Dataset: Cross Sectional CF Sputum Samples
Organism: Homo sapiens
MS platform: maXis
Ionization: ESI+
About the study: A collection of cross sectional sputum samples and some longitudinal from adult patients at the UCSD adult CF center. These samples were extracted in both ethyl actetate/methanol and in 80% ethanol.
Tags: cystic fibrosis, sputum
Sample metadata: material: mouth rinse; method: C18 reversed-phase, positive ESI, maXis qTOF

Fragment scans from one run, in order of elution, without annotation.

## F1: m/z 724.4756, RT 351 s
dominant, over 25%: [437.1934 438.1972]
intermediate, 5 to 25%: [86.0976 128.0634 135.0028 201.1200 203.0671 246.0670 263.7104 286.1223 288.2919 288.8593 297.0762 306.8519 310.2676 311.2855 327.0613 337.8442 382.6934 396.1167 435.2292 437.7943 439.2000 441.2029 489.1800 575.8982 618.7927 627.1033]

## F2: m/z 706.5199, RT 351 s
dominant, over 25%: [310.2691 419.2372 420.2391]
intermediate, 5 to 25%: [80.0512 133.0856 161.0173 164.9279 176.0645 191.0632 231.9923 251.9550 259.0375 288.3122 289.2891 296.1382 304.8425 313.2822 320.1631 323.2652 330.2941 378.0062 441.2032 465.0223 495.1026 510.1258 516.9552 565.1766 606.8835]

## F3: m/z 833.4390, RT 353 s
dominant, over 25%: [437.1934]
intermediate, 5 to 25%: [76.0734 122.0594 136.0675 186.0978 186.9992 187.1053 200.9961 208.0033 311.1362 313.1451 387.1084 417.2014 419.2370 437.0312 438.1931 439.1961 439.2218 500.3895 509.0042 519.2269 533.0474 556.2990 567.9308 613.2817 791.4348 811.8430 830.3558]

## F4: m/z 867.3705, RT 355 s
dominant, over 25%: [453.1659 454.1719]
intermediate, 5 to 25%: [437.1938 455.1663 456.1541]
minor, up to 5%: [135.0024 156.0788 177.0657 180.0567 184.0640 186.0841 216.0615 290.3037 329.0849 339.0950 339.7798 341.2068 343.0453 357.9798 387.2060 412.2581 437.2761 445.7303 450.1311 478.8413 524.9407 721.3463 747.4897]

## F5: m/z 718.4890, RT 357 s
dominant, over 25%: [304.2820]
intermediate, 5 to 25%: [134.0182 135.0027 173.0807 232.9802 247.2439 255.1296 256.2644 278.9615 288.1027 302.1928 305.2888 309.1683 311.2199 363.7914 395.1161 398.0614 418.9568 435.9507 437.1942 438.2115 441.2046 457.6992 487.2162 490.0594 501.1655 512.9355 569.8599]

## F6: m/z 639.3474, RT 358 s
dominant, over 25%: [437.1939 438.1946]
intermediate, 5 to 25%: [135.0028 164.9458 185.0984 214.9759 217.0826 222.0755 236.9693 258.1584 268.1484 269.0737 275.7075 326.2638 352.1924 357.0290 364.7631 395.1718 405.9496 439.2033 440.2035 463.2023 480.8271 502.8782 507.0594 519.7568 521.0266 551.2698]

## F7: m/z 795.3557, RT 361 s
dominant, over 25%: [409.1731]
intermediate, 5 to 25%: [157.1236 184.0735 188.0444 221.1373 240.1440 272.9943 289.0146 291.7484 304.2769 355.9891 367.0636 372.3882 410.1816 411.1808 433.0918 437.1938 437.2761 545.3069 554.7477 625.1185]
minor, up to 5%: [129.0936 173.1279 234.9629 381.1238 426.8428 638.8062 667.8124]

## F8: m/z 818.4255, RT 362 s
dominant, over 25%: [119.0862 184.0718 387.1922 437.1913]
intermediate, 5 to 25%: [84.0485 135.0771 136.0860 175.0401 200.9257 270.9848 310.8733 331.1321 387.9851 388.1989 389.2009 398.1731 406.1954 409.1821 415.2127 418.1115 428.7798 438.1990 440.1828 501.0524 501.1681 571.8127 616.0270 654.0224]

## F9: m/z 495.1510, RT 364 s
dominant, over 25%: [437.1943 438.1974]
intermediate, 5 to 25%: [129.0959 135.0005 163.0518 179.0446 184.0748 192.0896 195.0406 217.8829 251.0597 255.0569 259.9887 261.1021 283.1699 303.1220 320.0032 325.0943 351.1264 361.0406 365.1809 369.1806 377.2221 401.0501 414.9346 439.2050 440.1910 440.4413]

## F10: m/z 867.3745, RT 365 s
dominant, over 25%: [453.1667 454.1684]
intermediate, 5 to 25%: [437.1916 455.1677]
minor, up to 5%: [282.2151 392.0719 438.1904 456.1651 456.6668 457.0747]

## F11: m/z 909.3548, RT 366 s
dominant, over 25%: [437.1932 438.1943 495.1495]
intermediate, 5 to 25%: [439.2001 491.1281 496.1561 499.1608]
minor, up to 5%: [93.0756 252.0812 282.1482 295.1845 307.0296 353.2228 355.1758 374.6665 397.2848 415.2099 415.8177 439.2946 440.1995 479.2022 480.2692 489.1715 492.2009 493.3173 495.2279 498.2393 500.1592]

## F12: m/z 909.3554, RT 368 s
dominant, over 25%: [437.1917]
intermediate, 5 to 25%: [438.1962 439.1944 495.1551 496.1542 497.1440 499.1634]
minor, up to 5%: [136.0651 311.2625 343.0600 377.0599 380.9182 389.7646 397.9825 425.9316 436.7235 436.7526 437.3167 437.8292 472.8312 479.3026 491.1318 492.1421 493.1210 497.2459 498.1558 677.1945 906.5297]

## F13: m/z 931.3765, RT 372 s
dominant, over 25%: [517.1720 518.1745]
intermediate, 5 to 25%: [119.0842 161.1409 248.9411 314.3280 397.9744 437.1913 471.1223 485.5637 495.1925 496.1901 515.2119 516.9324 519.1793 568.9640 834.0713]
minor, up to 5%: [102.9501 221.0693 221.1343 285.1245 437.0765 455.6518 485.1126 513.3049 515.1454 519.3851 565.2663]

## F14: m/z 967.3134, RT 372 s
dominant, over 25%: [437.1945 438.1964]
intermediate, 5 to 25%: [119.0842 135.0328 135.0836 159.0983 206.8951 213.9889 219.1317 242.1876 267.2570 276.1201 283.1742 437.8707 439.0112 439.2057 464.9536 489.1095 494.9433 511.1454 515.1081 549.0874 550.0474 550.0886 551.1411 551.2183 552.1848 570.6624]

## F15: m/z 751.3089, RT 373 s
dominant, over 25%: [337.1046 437.1917]
intermediate, 5 to 25%: [119.0848 184.0726 338.1040 338.2976 438.1963 439.1985]
minor, up to 5%: [147.1168 149.0180 161.8205 162.0507 177.1187 183.9185 196.9749 215.0634 233.8583 233.9008 281.1642 303.0716 312.9728 337.2381 339.2160 407.4571 415.2101 573.0588 577.5169 606.5508]

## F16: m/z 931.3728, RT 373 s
dominant, over 25%: [437.1920 438.1970 517.1711]
intermediate, 5 to 25%: [100.1119 146.0578 243.9419 253.1303 279.7692 282.1422 340.2859 346.0269 388.1377 397.9826 405.9697 415.2124 416.7224 438.2954 440.4664 457.2405 474.1680 496.1818 498.1849 512.2610 518.1754 518.2572 519.1963 519.3084 875.2499]

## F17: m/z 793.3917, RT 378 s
dominant, over 25%: [437.1941]
intermediate, 5 to 25%: [126.0066 184.0729 187.0861 244.8990 379.1861 383.2691 437.2650 438.1969 605.5502]
minor, up to 5%: [86.0983 185.0721 233.1965 258.1711 265.2492 269.0997 292.0541 302.1274 339.2873 352.2945 377.2181 377.2451 378.1878 379.0659 380.1915 381.1316 438.2619 790.0535]

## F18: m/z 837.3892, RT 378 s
dominant, over 25%: [437.1918]
intermediate, 5 to 25%: [117.0731 146.9865 199.1374 217.1557 264.0074 270.9649 325.1766 355.1907 361.2784 363.3748 378.7524 384.9405 401.1892 418.2615 419.1754 420.0849 421.2428 423.1902 425.1914 426.1039 437.1306 437.3687 438.1970 439.2126 452.5298 453.1648 776.5894]

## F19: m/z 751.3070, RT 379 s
dominant, over 25%: [337.1044 437.1931 438.1963]
intermediate, 5 to 25%: [134.0253 136.0767 173.1304 184.0741 249.1828 335.1822 337.2647 338.1087 339.1124 341.1518 345.1916 361.2823 379.3912 386.9049 439.2010 685.0550]
minor, up to 5%: [156.1261 234.1927 270.2750 304.3360 338.1711 360.1874 487.1378 576.3040 578.4965]

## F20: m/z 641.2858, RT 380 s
dominant, over 25%: [233.0745 300.1096 367.1495 437.1913]
intermediate, 5 to 25%: [113.0305 136.9896 159.1134 166.0393 175.0434 191.1018 195.9078 205.0607 225.1283 231.1336 242.0921 282.1382 300.1542 302.1102 351.1673 434.1768 438.1975 469.1555 513.1116 567.4380 583.1149 584.2242 605.3127 609.3544]

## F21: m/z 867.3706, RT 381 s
dominant, over 25%: [453.1681 454.1712]
intermediate, 5 to 25%: [437.1906 455.1666]
minor, up to 5%: [133.0628 177.1187 219.1525 316.1708 329.0744 335.6921 342.2103 357.1494 371.1658 375.2674 385.0813 437.2199 438.1939 439.1909 447.8905 449.4232 450.2791 451.2583 453.0802 454.2827 454.3536 456.1700 456.4165 489.1717]

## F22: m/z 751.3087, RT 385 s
dominant, over 25%: [337.1045 437.1924]
intermediate, 5 to 25%: [149.0612 338.1074 438.1982 439.2014]
minor, up to 5%: [119.0857 120.0886 126.1429 184.0721 194.0924 239.9502 303.1204 304.1298 330.2727 338.2283 339.1097 339.2105 368.2418 433.1833 747.3546]

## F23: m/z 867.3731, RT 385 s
dominant, over 25%: [453.1669]
intermediate, 5 to 25%: [451.2064 454.1693 455.1722 455.2044]
minor, up to 5%: [122.0243 176.8992 181.0613 192.1421 201.1202 223.0959 230.0618 266.2509 357.1758 415.1962 416.2170 435.7855 438.9409 450.1315 450.2961 451.2687 452.1921 454.2422 459.0279 515.7993 604.5308 773.3252 823.3538]

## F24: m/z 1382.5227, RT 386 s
dominant, over 25%: [437.1943 438.1907]
intermediate, 5 to 25%: [262.3244 412.7834 422.1454 436.2421 438.2623 439.2041 441.5395 455.2281 515.1494 548.9111 549.0853 551.0836 552.1080 553.1038 553.2090 555.0059 555.1035 556.1021 558.1904 851.3878 881.0411 922.0407 965.3017 965.3496 968.3057 970.2739]

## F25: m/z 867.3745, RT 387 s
dominant, over 25%: [451.2082 453.1669 454.1659]
intermediate, 5 to 25%: [82.9459 102.0707 184.0696 217.0916 218.0681 270.9784 282.9338 286.1328 297.8996 320.1778 335.0370 373.6519 399.0545 432.2173 437.1935 437.5179 452.2072 455.1643 456.2341 557.3033 587.9692 601.5143 606.5367 628.5139 769.5820]

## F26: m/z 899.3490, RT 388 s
dominant, over 25%: [437.1940 438.1956]
intermediate, 5 to 25%: [120.0891 416.2161 439.1999 463.1649 483.2809 485.1389]
minor, up to 5%: [119.0867 133.0674 155.0654 175.0926 191.0991 242.2063 281.1409 282.1817 355.7343 358.0402 382.2192 417.2094 424.8698 455.2179 464.1656 489.1878 503.1592 507.1491 570.3494 799.2442]

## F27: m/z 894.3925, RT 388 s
dominant, over 25%: [119.0846 281.1381 415.2125 437.1930 463.1617]
intermediate, 5 to 25%: [91.8809 104.0625 113.0602 119.1038 133.0696 135.0788 233.0807 282.1348 293.2036 295.1214 300.1199 323.1545 372.0585 407.1104 416.2108 437.2514 464.1637 465.1625 476.2480 480.1802 481.1760 481.2268 504.3371]

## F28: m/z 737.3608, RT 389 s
dominant, over 25%: [323.1591 324.1587 437.1930]
intermediate, 5 to 25%: [184.0708 259.1432 323.2597 325.1568 407.0945 438.1949 679.7998]
minor, up to 5%: [100.1139 132.9871 184.0938 307.1795 319.2340 320.1840 320.2523 321.1267 323.0903 323.2153 336.2714 339.3039 438.2414 459.1709 489.1363 522.1664 565.3093 735.3496]

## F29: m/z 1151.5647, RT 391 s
dominant, over 25%: [323.1589 437.1918 737.3600 738.3586]
intermediate, 5 to 25%: [101.1129 120.0820 198.8823 320.9890 321.8159 324.1612 325.2413 341.1700 341.2216 391.1592 437.8211 451.2117 459.1908 645.9459 732.3621 733.3555 734.2372 735.2211 735.4098 736.3450 737.1129 739.2863 739.3877 740.3805]

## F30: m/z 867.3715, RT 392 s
dominant, over 25%: [451.1526 451.2100 453.1649]
intermediate, 5 to 25%: [210.1415 270.0591 273.1551 277.1351 286.0885 300.1884 333.0163 335.2328 349.1693 435.2289 437.1956 439.1976 443.5042 452.2131 453.2260 453.9812 454.1690 455.1765 474.2843 589.5452 603.5414 622.4272 681.2822 810.5923 863.6131]
